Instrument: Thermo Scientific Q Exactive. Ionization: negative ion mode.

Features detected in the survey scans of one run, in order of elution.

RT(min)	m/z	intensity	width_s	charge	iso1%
17.24	728.880	1.4e5	6	-	-
17.24	650.989	1.3e5	8	-	-
17.24	157.054	1.2e5	3	-	-
17.24	150.002	1.0e5	338	-	-
17.24	410.722	1.0e5	6	-	-
17.25	533.986	2.8e5	9	-	-
17.25	565.940	2.6e5	14	-	-
17.25	487.931	2.6e5	10	-	-
17.25	510.962	1.6e5	9	-	-
17.25	197.049	1.2e5	3	-	-
17.26	120.016	3.2e5	18	-	-
17.26	99.038	2.9e5	15	-	-
17.26	548.928	1.4e5	4	-	-
17.26	369.972	9.7e4	11	-	-
17.27	411.983	3.3e5	19	-	-
17.27	236.065	2.3e5	7	-	-
17.27	247.106	1.7e5	8	-	-
17.27	635.039	1.6e5	3	-	-
17.27	264.008	1.5e5	6	-	-
17.27	109.041	1.4e5	8	-	-
17.27	329.176	1.3e5	13	-	-
17.27	484.467	1.3e5	5	-	-
17.28	553.959	4.2e5	12	-	-
17.28	387.269	3.9e5	5	-	-
17.28	128.005	3.4e5	34	-	-
17.28	512.958	3.3e5	8	-	-
17.28	528.932	2.9e5	6	-	-
17.28	404.998	2.7e5	16	-	-
17.28	778.935	2.7e5	15	-	-
17.28	345.220	2.5e5	6	-	-
17.28	245.997	2.0e5	11	-	-
17.28	444.991	1.9e5	3	-	-
17.28	452.985	1.5e5	10	-	-
17.28	151.061	1.5e5	217	-	-
17.28	525.999	1.2e5	11	-	-
17.28	468.707	6.4e4	4	-	-
17.29	561.975	3.5e5	10	-	-
17.29	213.086	3.4e5	22	-	-
17.29	568.986	2.8e5	16	-	-
17.29	330.989	2.8e5	15	-	-
17.29	673.975	2.4e5	12	-	-
17.29	517.955	2.4e5	12	-	-
17.29	729.947	1.9e5	6	-	-
17.29	838.956	1.6e5	13	-	-
17.29	558.943	1.2e5	4	-	-
17.30	577.950	3.6e5	5	-	-
17.30	770.948	2.4e5	15	-	-
17.30	619.453	2.0e5	3	-	-
17.30	756.954	1.9e5	8	-	-
17.30	563.956	1.8e5	3	-	-
17.30	265.075	1.6e5	6	-	-
17.30	171.027	1.2e5	11	-	-
17.30	592.965	6.6e4	6	-	-
17.31	845.964	2.7e5	4	-	-
17.31	602.977	2.5e5	9	-	-
17.31	660.955	2.3e5	13	-	-
17.31	517.452	2.2e5	7	-	-
17.31	328.793	1.3e5	3	-	-
17.31	410.721	1.3e5	22	-	-
17.32	671.932	1.6e5	3	-	-
17.33	688.945	3.4e5	15	-	-
17.33	569.934	3.4e5	9	-	-
17.33	536.948	3.3e5	3	-	-
17.33	610.935	3.3e5	7	-	-
17.33	344.812	2.9e5	20	-	-
17.33	614.958	2.7e5	11	-	-
17.33	495.946	2.4e5	10	-	-
17.33	573.956	2.3e5	12	-	-
17.33	860.938	2.2e5	8	-	-
17.33	636.463	1.8e5	8	-	-
17.33	532.954	1.8e5	11	-	-
17.33	677.465	1.8e5	11	-	-
17.33	171.103	1.6e5	6	-	-
17.33	676.950	7.3e4	4	-	-
17.34	623.982	4.1e5	14	-	-
17.34	655.960	4.0e5	4	-	-
17.34	404.003	3.9e5	15	-	-
17.34	342.979	3.7e5	16	-	-
17.34	558.454	2.5e5	7	-	-
17.34	534.984	1.5e5	6	-	-
17.34	640.945	1.2e5	2	-	-
17.35	804.464	3.8e5	2	-	-
17.35	180.038	2.2e5	10	-	-
17.35	696.961	2.1e5	6	-	-
17.35	101.010	2.0e5	7	-	-
17.35	745.919	1.7e5	4	-	-
17.35	652.438	1.6e5	7	-	-
17.35	560.978	1.4e5	6	-	-
17.35	650.012	1.4e5	8	-	-
17.35	660.981	1.3e5	6	-	-
17.36	628.965	3.2e5	7	-	-
17.36	181.087	3.2e5	13	-	-
17.36	845.967	3.0e5	3	-	-
17.36	263.149	2.5e5	12	-	-
17.36	225.994	2.2e5	13	-	-
17.36	82.003	1.8e5	5	-	-
17.36	95.980	1.3e5	2	-	-
17.36	411.254	1.3e5	11	-	-
17.37	868.925	3.9e5	22	-	-
17.37	224.999	3.9e5	38	-	-
17.37	390.001	2.1e5	5	-	-
17.37	505.972	2.0e5	8	-	-
17.37	314.969	1.5e5	15	-	-
17.37	647.944	4.1e5	3	-	-
17.37	705.986	3.0e5	7	-	-
17.37	651.937	2.7e5	18	-	-
17.37	744.911	2.6e5	12	-	-
17.37	758.968	2.5e5	10	-	-
17.37	857.445	2.4e5	10	-	-
17.37	587.963	2.2e5	21	-	-
17.37	881.971	2.2e5	4	-	-
17.37	541.965	1.9e5	9	-	-
17.37	827.923	1.8e5	9	-	-
17.37	487.001	1.7e5	9	-	-
17.37	566.971	1.6e5	3	-	-
17.38	836.977	4.3e5	18	-	-
17.38	664.984	3.8e5	16	-	-
17.38	331.000	3.4e5	28	-	-
17.38	606.999	2.7e5	16	-	-
17.38	893.952	2.0e5	4	-	-
17.38	426.737	1.5e5	8	-	-
17.38	246.857	8.0e4	4	-	-
17.39	262.876	2.5e5	6	-	-
17.39	616.988	2.1e5	5	-	-
17.39	794.966	2.0e5	17	-	-
17.39	248.986	1.9e5	3	-	-
17.39	203.033	1.9e5	9	-	-
17.39	693.440	1.8e5	7	-	-
17.39	689.976	7.1e4	4	-	-
17.40	635.963	4.2e5	18	-	-
17.40	365.964	1.9e5	11	-	-
17.40	210.000	1.6e5	4	-	-
17.40	674.981	8.7e4	4	-	-
17.40	328.794	8.4e4	4	-	-
17.41	83.025	3.4e5	2	-	-
17.41	628.965	3.3e5	3	-	-
17.41	340.990	2.2e5	12	-	-
17.41	166.994	1.9e5	21	-	-
17.41	495.006	1.7e5	11	-	-
17.41	197.048	1.5e5	3	-	-
17.41	307.003	1.5e5	3	-	-
17.41	122.033	1.5e5	11	-	-
17.41	129.092	1.4e5	7	-	-
17.41	112.052	8.0e4	7	-	-
17.41	650.988	7.9e4	5	-	-
17.42	525.468	2.4e5	9	-	-
17.42	840.970	2.1e5	7	-	-
17.42	492.006	1.9e5	3	-	-
17.42	138.988	1.6e5	5	-	-
17.42	922.972	1.5e5	4	-	-
17.42	492.641	8.5e4	6	-	-
17.43	346.011	2.8e5	19	-	-
17.43	124.002	2.3e5	22	-	-
17.43	140.009	2.2e5	12	-	-
17.43	614.958	1.9e5	6	-	-
17.44	934.952	2.4e5	4	-	-
17.44	410.003	2.0e5	14	-	-
17.44	283.961	1.5e5	3	-	-
17.44	510.016	1.4e5	28	-	-
17.45	554.991	4.0e5	12	-	-
17.45	534.982	2.2e5	5	-	-
17.45	747.487	1.9e5	4	-	-
17.45	265.075	1.8e5	4	-	-
17.45	741.982	1.8e5	8	-	-
17.46	265.017	3.9e5	24	-	-
17.46	486.006	3.2e5	4	-	-
17.46	603.972	3.1e5	4	-	-
17.46	644.974	3.0e5	11	-	-
17.46	824.961	2.3e5	16	-	-
17.46	636.018	2.2e5	7	-	-
17.46	595.992	2.0e5	9	-	-
17.46	775.932	8.9e4	4	-	-
17.47	966.958	4.4e5	15	-	-
17.47	513.488	4.3e5	10	-	-
17.47	714.956	3.5e5	11	-	-
17.47	345.220	3.4e5	13	-	-
17.47	537.016	3.3e5	10	-	-
17.47	615.953	3.1e5	3	-	-
17.47	816.442	2.8e5	6	-	-
17.47	956.488	2.7e5	11	-	-
17.47	263.149	2.5e5	9	-	-
17.47	799.969	2.4e5	6	-	-
17.47	551.975	2.1e5	9	-	-
17.47	655.959	2.0e5	4	-	-
17.47	427.301	1.7e5	13	-	-
17.47	627.484	1.6e5	3	-	-
17.47	541.978	1.5e5	6	-	-
17.47	411.253	8.9e4	3	-	-
17.47	374.014	8.6e4	3	-	-
17.47	292.003	8.5e4	4	-	-
17.48	700.954	4.4e5	11	-	-
17.48	938.947	4.2e5	11	-	-
17.48	636.994	3.7e5	16	-	-
17.48	141.040	3.5e5	5	-	-
17.48	390.034	3.5e5	12	-	-
17.48	599.455	3.5e5	8	-	-
17.48	607.472	3.4e5	11	-	-
17.48	838.044	3.4e5	7	-	-
17.48	604.516	3.0e5	10	-	-
17.48	669.966	3.0e5	7	-	-
